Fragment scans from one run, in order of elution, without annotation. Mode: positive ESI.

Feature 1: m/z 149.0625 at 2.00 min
{"mz_array": [84.035,99.061,105.036,106.037,118.839,120.867,121.114,130.102,131.049,149.063], "intensity_array": [0.03,0.03,0.29,0.02,0.02,0.02,0.02,0.03,0.03,1.00]}

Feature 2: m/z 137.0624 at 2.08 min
{"mz_array": [91.117,107.049,107.110,115.045,122.041,137.062], "intensity_array": [0.13,0.12,0.10,0.13,0.14,1.00]}

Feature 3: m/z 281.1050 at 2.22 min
{"mz_array": [85.086,165.058,185.084,191.071,219.071,221.085,259.034,259.066,268.074,281.105], "intensity_array": [0.34,0.45,0.88,0.37,0.40,0.42,0.46,0.97,0.82,1.00]}

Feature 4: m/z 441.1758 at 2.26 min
{"mz_array": [208.146,223.103,241.143,251.127,265.106,278.114,359.144,391.146,438.667,441.175], "intensity_array": [0.05,0.08,0.07,0.06,0.05,0.06,0.05,0.05,0.08,1.00]}

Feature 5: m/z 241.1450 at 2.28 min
{"mz_array": [95.054,123.080,143.108,165.095,177.131,195.139,205.124,207.144,223.134,241.142], "intensity_array": [0.19,0.23,0.38,0.21,0.20,0.21,0.26,0.43,0.33,1.00]}

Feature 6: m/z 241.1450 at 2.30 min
{"mz_array": [99.048,145.051,160.072,205.086,206.155,221.077,223.133,223.205,225.111,241.144], "intensity_array": [0.27,0.20,0.18,0.26,0.19,0.19,0.27,0.28,0.22,1.00]}

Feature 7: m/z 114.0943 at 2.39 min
{"mz_array": [87.026,92.887,97.067,105.006,114.094], "intensity_array": [0.10,0.13,0.10,0.04,1.00]}

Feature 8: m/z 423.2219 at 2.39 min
{"mz_array": [180.995,181.994,221.122,244.079,279.120,291.173,334.094,367.187,371.113,423.222], "intensity_array": [0.24,0.18,0.25,0.17,0.21,0.17,0.17,0.20,0.23,1.00]}

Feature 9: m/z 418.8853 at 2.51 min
{"mz_array": [106.055,165.094,216.121,233.078,234.085,268.082,330.160,383.172,416.227,417.228], "intensity_array": [0.82,0.57,0.48,0.46,0.42,0.59,0.39,0.51,0.73,1.00]}

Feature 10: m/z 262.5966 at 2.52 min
{"mz_array": [145.063,167.107,179.110,189.092,191.147,203.073,209.156,236.084,245.134,251.091], "intensity_array": [0.69,0.88,0.60,0.61,0.72,0.64,0.81,0.79,0.55,1.00]}

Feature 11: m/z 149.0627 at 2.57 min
{"mz_array": [85.105,88.062,89.864,104.935,105.034,108.999,124.993,143.001,147.060,149.062], "intensity_array": [0.04,0.03,0.04,0.04,0.19,0.03,0.04,0.06,0.04,1.00]}

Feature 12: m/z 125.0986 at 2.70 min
{"mz_array": [81.070,83.054,84.962,97.067,97.104,105.010,107.088,108.094,125.098], "intensity_array": [0.16,0.13,0.16,0.17,0.20,0.21,0.14,0.18,1.00]}

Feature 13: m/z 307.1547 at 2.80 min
{"mz_array": [181.126,233.078,244.142,253.152,264.072,264.176,265.074,288.081,291.160,307.153], "intensity_array": [0.11,0.12,0.14,0.20,0.13,0.13,0.11,0.14,0.11,1.00]}

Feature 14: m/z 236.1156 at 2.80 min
{"mz_array": [136.052,143.111,155.108,159.069,173.119,201.075,201.112,218.133,218.156,219.109], "intensity_array": [0.19,0.19,0.41,1.00,0.32,0.19,0.30,0.32,0.56,0.25]}

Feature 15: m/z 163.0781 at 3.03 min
{"mz_array": [93.071,105.037,126.039,127.039,131.048,144.112,148.091,153.069,160.079,163.079], "intensity_array": [0.19,0.46,0.24,0.23,0.28,0.24,0.27,0.24,0.34,1.00]}

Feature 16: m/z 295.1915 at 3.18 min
{"mz_array": [125.099,135.081,149.100,159.118,191.092,201.131,203.141,277.159,277.189,278.188], "intensity_array": [0.93,0.65,0.61,0.68,1.00,0.92,0.61,0.91,0.75,0.71]}

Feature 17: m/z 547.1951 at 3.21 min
{"mz_array": [118.088,233.080,307.154,319.152,335.186,336.183,337.108,337.151,338.111,339.106], "intensity_array": [0.03,0.15,0.04,0.04,0.18,0.05,1.00,0.07,0.29,0.03]}

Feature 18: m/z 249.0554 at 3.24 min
{"mz_array": [99.045,105.034,123.084,195.033,215.023,219.263,228.062,230.074,231.120,249.054], "intensity_array": [0.15,0.17,0.28,0.15,0.16,0.19,0.16,1.00,0.17,0.94]}

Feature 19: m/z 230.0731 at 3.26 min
{"mz_array": [105.036,106.038,149.062,150.066,160.993,179.003,197.015,212.103,215.025,230.073], "intensity_array": [0.61,0.25,0.44,0.74,0.21,0.25,0.31,0.31,0.17,1.00]}

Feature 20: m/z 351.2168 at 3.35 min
{"mz_array": [97.069,189.112,247.118,259.170,294.179,315.177,333.306,344.179,349.201,351.216], "intensity_array": [0.05,0.07,0.05,0.05,0.05,0.06,0.06,0.05,0.06,1.00]}

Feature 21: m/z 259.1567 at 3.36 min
{"mz_array": [95.088,99.048,137.099,139.110,223.132,240.090,240.170,243.127,243.162,259.159], "intensity_array": [0.52,0.41,0.34,0.40,0.46,0.45,0.34,0.49,0.40,1.00]}

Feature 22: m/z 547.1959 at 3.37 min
{"mz_array": [181.054,181.124,183.120,233.083,305.139,329.164,335.184,337.107,338.111,339.111], "intensity_array": [0.09,0.04,0.04,0.18,0.04,0.04,0.08,1.00,0.22,0.06]}

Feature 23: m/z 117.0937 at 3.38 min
{"mz_array": [89.061,99.085,117.094], "intensity_array": [0.45,0.26,1.00]}

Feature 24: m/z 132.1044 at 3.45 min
{"mz_array": [86.099,87.098,103.055,113.969,132.104], "intensity_array": [0.59,0.15,0.12,0.12,1.00]}

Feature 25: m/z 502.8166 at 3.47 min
{"mz_array": [89.063,131.073,133.087,177.115,221.141,222.149,225.083,243.153,295.155,502.824], "intensity_array": [0.46,0.27,1.00,0.60,0.30,0.28,0.26,0.39,0.38,0.29]}

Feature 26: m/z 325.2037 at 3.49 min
{"mz_array": [99.048,171.122,277.104,288.198,289.185,291.198,306.208,307.198,309.204,323.187], "intensity_array": [0.57,0.61,0.58,0.70,0.67,0.58,0.99,1.00,0.59,0.85]}

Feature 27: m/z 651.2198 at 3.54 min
{"mz_array": [137.095,181.052,193.130,335.185,337.106,337.202,338.108,338.207,367.148,381.181], "intensity_array": [0.06,0.04,0.06,0.13,1.00,0.09,0.23,0.04,0.04,0.07]}

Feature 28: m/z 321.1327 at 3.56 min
{"mz_array": [111.122,115.081,128.078,173.061,179.107,221.077,249.158,285.148,287.169,321.134], "intensity_array": [0.05,0.05,0.05,0.07,0.07,0.08,0.05,0.05,0.05,1.00]}

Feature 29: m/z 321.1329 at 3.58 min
{"mz_array": [85.068,99.049,132.091,153.054,210.107,265.148,304.197,305.177,314.180,321.133], "intensity_array": [0.13,0.09,0.08,0.08,0.08,0.14,0.10,0.13,0.09,1.00]}

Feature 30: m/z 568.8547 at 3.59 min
{"mz_array": [89.061,104.110,133.089,177.116,181.049,184.074,265.164,283.136,359.148,567.313], "intensity_array": [0.22,0.16,0.25,0.25,0.15,1.00,0.15,0.14,0.16,0.39]}

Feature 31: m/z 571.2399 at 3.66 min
{"mz_array": [137.098,161.098,165.093,184.075,185.082,189.098,207.104,208.105,225.117,387.171], "intensity_array": [0.38,0.53,0.98,0.32,0.54,0.28,1.00,0.35,0.68,0.33]}

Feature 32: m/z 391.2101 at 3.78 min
{"mz_array": [125.062,167.112,171.102,215.147,253.142,373.185,389.165,389.197,389.250,391.212], "intensity_array": [0.13,0.19,0.14,0.19,0.13,0.16,0.12,0.16,0.17,1.00]}

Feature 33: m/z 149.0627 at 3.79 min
{"mz_array": [105.036,105.965,106.038,107.049,108.123,109.107,128.027,138.933,139.055,149.062], "intensity_array": [0.22,0.02,0.04,0.03,0.02,0.03,0.03,0.03,0.02,1.00]}

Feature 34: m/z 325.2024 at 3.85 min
{"mz_array": [83.051,85.066,99.048,123.082,289.180,290.187,306.211,307.149,307.191,323.182], "intensity_array": [0.66,0.73,0.70,0.73,1.00,0.58,0.78,0.60,0.78,0.98]}

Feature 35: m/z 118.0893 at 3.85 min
{"mz_array": [77.936,101.081,118.089], "intensity_array": [0.19,0.21,1.00]}

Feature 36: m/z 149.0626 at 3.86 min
{"mz_array": [79.058,96.991,105.036,106.039,109.061,119.025,122.107,149.062], "intensity_array": [0.02,0.02,0.13,0.02,0.02,0.02,0.02,1.00]}

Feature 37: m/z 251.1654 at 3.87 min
{"mz_array": [91.024,111.082,162.071,165.089,207.140,233.162,235.053,235.171,239.151,251.163], "intensity_array": [0.17,0.16,0.16,0.18,0.17,0.16,0.16,0.16,0.16,1.00]}

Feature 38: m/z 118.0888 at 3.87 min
{"mz_array": [100.041,118.088], "intensity_array": [0.19,1.00]}

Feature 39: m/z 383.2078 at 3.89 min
{"mz_array": [99.046,101.061,125.065,175.109,179.107,209.120,249.150,355.111,381.202,383.204], "intensity_array": [1.00,0.33,0.27,0.26,0.31,0.46,0.27,0.28,0.54,0.56]}

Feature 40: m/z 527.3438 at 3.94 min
{"mz_array": [133.088,212.123,233.113,261.113,289.142,337.117,493.326,524.320,525.272,527.343], "intensity_array": [0.42,0.27,0.50,0.30,0.30,0.29,0.36,0.29,0.38,1.00]}

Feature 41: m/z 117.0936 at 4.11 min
{"mz_array": [75.030,100.051,115.056], "intensity_array": [0.61,0.87,1.00]}

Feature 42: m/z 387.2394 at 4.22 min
{"mz_array": [101.062,125.101,153.094,161.099,195.105,351.224,353.243,368.242,369.230,387.240], "intensity_array": [0.55,0.52,0.44,0.43,0.40,0.47,0.42,0.40,0.40,1.00]}

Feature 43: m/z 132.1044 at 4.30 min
{"mz_array": [86.100,87.102,113.024,132.105], "intensity_array": [0.90,0.05,0.14,1.00]}

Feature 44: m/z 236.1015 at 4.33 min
{"mz_array": [95.088,107.089,109.103,125.097,129.070,168.111,201.090,201.171,221.146,227.063], "intensity_array": [0.71,0.59,0.64,0.68,0.59,0.71,0.66,0.63,0.60,1.00]}

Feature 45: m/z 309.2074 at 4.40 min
{"mz_array": [125.099,147.117,208.132,217.158,232.294,257.191,273.171,275.202,292.196,293.215], "intensity_array": [0.33,0.19,0.20,0.25,0.18,0.17,0.19,0.51,0.36,1.00]}

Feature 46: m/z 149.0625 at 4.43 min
{"mz_array": [105.037,129.853,137.979,149.063], "intensity_array": [0.27,0.03,0.01,1.00]}

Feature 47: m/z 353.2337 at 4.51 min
{"mz_array": [120.084,167.074,209.118,233.073,239.923,259.214,316.196,351.178,351.221,353.231], "intensity_array": [0.12,0.19,0.12,0.13,0.12,0.11,0.12,0.12,0.26,1.00]}

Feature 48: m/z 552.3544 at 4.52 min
{"mz_array": [184.075,290.216,349.199,382.254,419.228,531.327,536.327,549.307,550.306,552.355], "intensity_array": [0.64,0.55,0.23,0.33,0.24,0.25,0.33,0.29,0.48,1.00]}

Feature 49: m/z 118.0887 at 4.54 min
{"mz_array": [91.053,92.613,110.576,112.298,118.088], "intensity_array": [0.16,0.13,0.14,0.12,1.00]}

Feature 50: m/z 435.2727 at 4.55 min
{"mz_array": [91.057,125.099,227.131,245.139,399.237,400.251,415.236,433.218,433.256,435.274], "intensity_array": [0.10,0.12,0.25,0.13,0.14,0.10,0.10,0.11,0.13,1.00]}

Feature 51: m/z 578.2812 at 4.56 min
{"mz_array": [143.088,201.128,261.111,267.156,321.169,337.108,338.109,365.137,381.194,441.213], "intensity_array": [0.35,0.37,0.31,0.30,0.30,1.00,0.25,0.27,0.23,0.59]}

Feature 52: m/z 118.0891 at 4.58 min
{"mz_array": [77.477,79.173,91.277,118.090], "intensity_array": [0.10,0.10,0.01,1.00]}

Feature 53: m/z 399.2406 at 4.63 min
{"mz_array": [97.107,111.049,119.087,149.063,207.102,209.116,211.134,227.129,365.231,383.207], "intensity_array": [0.44,0.40,0.41,0.54,0.44,0.43,1.00,0.50,0.46,0.40]}

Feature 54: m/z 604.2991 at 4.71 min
{"mz_array": [117.075,171.102,185.133,227.142,245.150,287.166,365.142,467.229,527.252,604.297], "intensity_array": [0.28,0.29,0.26,1.00,0.28,0.33,0.29,0.26,0.57,0.25]}

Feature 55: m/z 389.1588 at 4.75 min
{"mz_array": [123.137,124.096,135.087,147.081,215.144,237.109,259.178,315.222,353.240,389.159], "intensity_array": [0.14,0.14,0.15,0.14,0.14,0.16,0.15,0.15,0.15,1.00]}

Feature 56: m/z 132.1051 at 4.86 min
{"mz_array": [86.099,87.102,132.104], "intensity_array": [0.83,0.09,1.00]}

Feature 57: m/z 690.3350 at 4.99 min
{"mz_array": [193.126,195.116,235.148,253.158,373.202,553.265,613.289,614.289,673.322,690.339], "intensity_array": [0.50,0.55,0.75,0.96,0.50,0.51,0.45,1.00,0.46,0.73]}

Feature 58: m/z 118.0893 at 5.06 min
{"mz_array": [82.082,100.077,118.089], "intensity_array": [0.21,0.20,1.00]}

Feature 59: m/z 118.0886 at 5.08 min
{"mz_array": [84.603,91.059,118.090], "intensity_array": [0.08,0.13,1.00]}

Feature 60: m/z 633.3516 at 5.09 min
{"mz_array": [171.105,227.132,301.176,309.207,337.110,429.253,445.242,569.325,615.333,631.388], "intensity_array": [0.74,1.00,0.55,0.60,0.61,0.69,0.56,0.58,0.78,0.58]}

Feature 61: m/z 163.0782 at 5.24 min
{"mz_array": [103.039,105.037,106.041,106.066,121.101,132.059,139.994,163.081], "intensity_array": [0.21,0.91,0.23,0.05,0.19,0.21,0.19,1.00]}

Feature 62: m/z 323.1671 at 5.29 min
{"mz_array": [107.051,133.066,134.068,151.077,175.076,176.086,177.094,259.172,321.249,323.166], "intensity_array": [0.14,0.11,0.10,0.20,0.09,0.38,0.09,0.19,0.11,1.00]}

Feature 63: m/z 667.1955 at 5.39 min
{"mz_array": [353.082,354.084,355.081], "intensity_array": [1.00,0.18,0.12]}

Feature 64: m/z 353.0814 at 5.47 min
{"mz_array": [85.068,99.045,105.036,194.101,301.179,313.216,317.210,335.227,335.259,353.082], "intensity_array": [0.09,0.10,0.13,0.09,0.09,0.09,0.09,0.09,0.13,1.00]}

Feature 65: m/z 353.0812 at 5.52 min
{"mz_array": [155.075,207.109,230.148,295.186,317.214,333.214,335.289,351.217,351.223,353.081], "intensity_array": [0.16,0.15,0.15,0.15,0.18,0.16,0.16,0.16,0.23,1.00]}

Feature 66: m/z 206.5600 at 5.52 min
{"mz_array": [103.118,105.036,149.060,160.994,171.103,179.000,195.051,195.982,197.015,204.056], "intensity_array": [0.16,1.00,0.13,0.36,0.13,0.23,0.82,0.13,0.31,0.14]}

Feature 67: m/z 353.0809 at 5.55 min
{"mz_array": [83.086,109.067,135.045,175.149,233.084,324.141,331.199,335.226,351.213,353.084], "intensity_array": [0.18,0.20,0.20,0.19,0.22,0.19,0.18,0.33,0.20,1.00]}

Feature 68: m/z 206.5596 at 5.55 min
{"mz_array": [105.036,120.996,149.098,160.994,177.043,179.001,195.013,195.048,197.014,204.057], "intensity_array": [1.00,0.15,0.17,0.24,0.20,0.38,0.18,0.45,0.26,0.24]}

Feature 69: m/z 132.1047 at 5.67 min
{"mz_array": [85.027,86.100,89.063,123.060,123.100,123.133,132.105], "intensity_array": [0.16,0.85,0.14,0.06,0.06,0.02,1.00]}

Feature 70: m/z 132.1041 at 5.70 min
{"mz_array": [86.053,86.100,95.008,113.962,116.064,132.105], "intensity_array": [0.08,0.31,0.12,0.07,0.08,1.00]}

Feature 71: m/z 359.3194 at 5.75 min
{"mz_array": [105.035,112.089,135.085,149.063,163.077,164.081,183.101,217.144,299.264,359.320], "intensity_array": [0.45,0.33,0.19,0.29,0.91,0.18,0.19,0.32,0.14,1.00]}

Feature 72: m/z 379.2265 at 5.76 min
{"mz_array": [149.061,175.018,193.029,249.092,305.154,306.158,323.162,324.166,377.229,379.226], "intensity_array": [0.06,1.00,0.34,0.25,0.13,0.06,0.15,0.05,0.06,0.37]}

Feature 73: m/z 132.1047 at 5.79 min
{"mz_array": [77.931,86.072,86.098,123.888,132.105], "intensity_array": [0.12,0.17,0.83,0.13,1.00]}

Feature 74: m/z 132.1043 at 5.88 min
{"mz_array": [86.099,87.104,132.105], "intensity_array": [0.59,0.17,1.00]}

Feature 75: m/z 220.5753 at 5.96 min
{"mz_array": [105.035,121.108,142.914,178.100,178.127,179.007,183.149,207.009,215.022,218.069], "intensity_array": [1.00,0.45,0.53,0.43,0.41,0.42,0.46,0.48,0.47,0.43]}

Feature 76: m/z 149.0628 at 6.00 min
{"mz_array": [103.096,105.034,105.132,105.963,106.038,121.062,123.966,149.063], "intensity_array": [0.04,0.27,0.02,0.04,0.09,0.01,0.02,1.00]}

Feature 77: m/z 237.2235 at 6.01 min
{"mz_array": [89.063,105.036,117.092,163.078,191.094,193.100,203.147,216.120,219.215,237.227], "intensity_array": [0.38,0.42,0.36,0.82,0.37,0.46,0.51,0.79,1.00,0.74]}

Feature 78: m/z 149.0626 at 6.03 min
{"mz_array": [89.059,102.099,105.037,106.039,115.056,149.063], "intensity_array": [0.01,0.03,0.20,0.02,0.01,1.00]}

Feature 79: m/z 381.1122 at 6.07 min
{"mz_array": [114.068,135.119,163.166,207.135,249.102,267.198,271.159,322.321,343.224,381.112], "intensity_array": [0.07,0.06,0.09,0.07,0.07,0.06,0.10,0.13,0.06,1.00]}

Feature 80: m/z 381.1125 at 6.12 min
{"mz_array": [84.057,125.099,159.121,237.139,257.182,322.314,323.329,345.245,379.193,381.112], "intensity_array": [0.06,0.07,0.06,0.06,0.07,0.14,0.07,0.07,0.08,1.00]}

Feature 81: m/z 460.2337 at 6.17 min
{"mz_array": [105.037,118.088,119.096,132.105,153.096,161.146,163.079,164.082,343.159,441.350], "intensity_array": [0.16,1.00,0.23,0.18,0.15,0.15,0.51,0.18,0.18,0.19]}

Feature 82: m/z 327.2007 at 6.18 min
{"mz_array": [91.055,111.121,135.087,193.196,211.208,217.073,235.208,243.083,267.181,327.201], "intensity_array": [0.66,0.77,0.53,0.68,0.64,0.53,0.46,0.57,0.74,1.00]}

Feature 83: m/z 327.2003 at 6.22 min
{"mz_array": [95.087,105.075,121.064,125.137,185.030,241.098,260.156,303.164,309.249,327.202], "intensity_array": [0.30,0.28,0.20,0.21,0.33,0.20,0.21,0.24,0.26,1.00]}

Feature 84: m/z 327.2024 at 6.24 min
{"mz_array": [131.093,185.030,195.048,199.044,209.068,243.217,275.136,303.187,317.179,327.203], "intensity_array": [0.16,0.24,0.15,0.26,0.15,0.15,0.15,0.15,0.16,1.00]}

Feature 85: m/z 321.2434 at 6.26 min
{"mz_array": [99.085,161.131,175.147,180.117,246.228,263.237,276.196,281.253,319.235,321.243], "intensity_array": [0.23,0.13,0.13,0.14,0.17,0.16,0.16,0.14,0.17,1.00]}

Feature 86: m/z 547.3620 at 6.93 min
{"mz_array": [292.232,296.208,329.212,530.393,545.403,547.362], "intensity_array": [0.02,0.02,0.02,0.02,1.00,0.71]}

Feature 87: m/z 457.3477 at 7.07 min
{"mz_array": [95.087,109.105,125.097,145.106,147.119,225.130,229.221,395.328,437.329,457.352], "intensity_array": [0.05,0.03,0.02,0.02,0.02,0.02,0.05,0.02,0.02,1.00]}

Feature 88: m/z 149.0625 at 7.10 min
{"mz_array": [86.941,105.036,107.073,116.974,121.097,149.062], "intensity_array": [0.04,0.19,0.06,0.04,0.06,1.00]}

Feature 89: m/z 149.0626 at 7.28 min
{"mz_array": [93.071,98.078,102.055,105.038,105.884,116.980,133.002,133.156,149.063], "intensity_array": [0.04,0.04,0.03,0.31,0.01,0.03,0.05,0.04,1.00]}

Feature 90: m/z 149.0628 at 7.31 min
{"mz_array": [105.037,106.037,121.108,149.063], "intensity_array": [0.17,0.09,0.08,1.00]}

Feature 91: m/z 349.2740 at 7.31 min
{"mz_array": [107.071,121.055,133.087,138.100,151.101,159.131,263.246,333.301,334.314,349.275], "intensity_array": [0.13,0.14,0.19,0.13,0.25,0.12,0.13,0.26,0.14,1.00]}

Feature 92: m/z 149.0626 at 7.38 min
{"mz_array": [105.035,105.053,110.137,116.974,149.062], "intensity_array": [0.24,0.07,0.06,0.06,1.00]}

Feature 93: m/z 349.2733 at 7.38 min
{"mz_array": [109.105,133.089,151.097,175.152,176.969,215.039,274.763,332.175,347.256,349.275], "intensity_array": [0.07,0.06,0.13,0.07,0.06,0.06,0.06,0.06,0.07,1.00]}

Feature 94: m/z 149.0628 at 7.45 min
{"mz_array": [105.036,106.041,112.897,116.972,149.063], "intensity_array": [0.25,0.06,0.03,0.06,1.00]}

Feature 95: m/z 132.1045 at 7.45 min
{"mz_array": [85.954,86.099,87.105,109.966,116.133,132.105], "intensity_array": [0.03,0.76,0.13,0.07,0.03,1.00]}

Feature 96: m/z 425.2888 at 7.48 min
{"mz_array": [95.089,180.993,238.132,258.197,275.185,423.278,423.305,423.351,423.367,425.289], "intensity_array": [0.10,0.18,0.10,0.09,0.10,0.09,0.10,0.10,0.10,1.00]}

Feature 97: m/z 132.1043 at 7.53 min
{"mz_array": [86.099,89.007,97.018,100.015,101.009,110.967,112.020,113.098,113.966,132.105], "intensity_array": [0.45,0.09,0.09,0.08,0.08,0.11,0.08,0.10,0.10,1.00]}

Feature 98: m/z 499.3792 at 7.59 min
{"mz_array": [119.087,175.158,189.166,191.182,217.195,249.189,382.273,443.346,497.368,499.374], "intensity_array": [0.25,0.32,0.26,0.18,0.22,0.45,0.21,0.33,1.00,0.39]}

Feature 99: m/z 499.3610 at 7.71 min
{"mz_array": [83.086,163.075,211.177,343.287,439.355,461.330,479.405,481.392,497.371,499.362], "intensity_array": [0.07,0.07,0.07,0.07,0.08,0.12,0.07,0.08,0.18,1.00]}

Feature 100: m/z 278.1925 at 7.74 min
{"mz_array": [165.078,179.088,189.126,191.105,191.182,192.093,233.132,234.131,241.221,278.189], "intensity_array": [0.17,0.17,0.20,0.17,0.18,0.16,0.19,0.21,0.17,1.00]}

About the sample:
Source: Homo sapiens
Instrument: maXis
Preparation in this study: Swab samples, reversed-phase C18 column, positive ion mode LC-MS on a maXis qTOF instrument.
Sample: method: C18 column, positive mode, maXis; material: skin swab, head
Title: Surferbiome Morocco
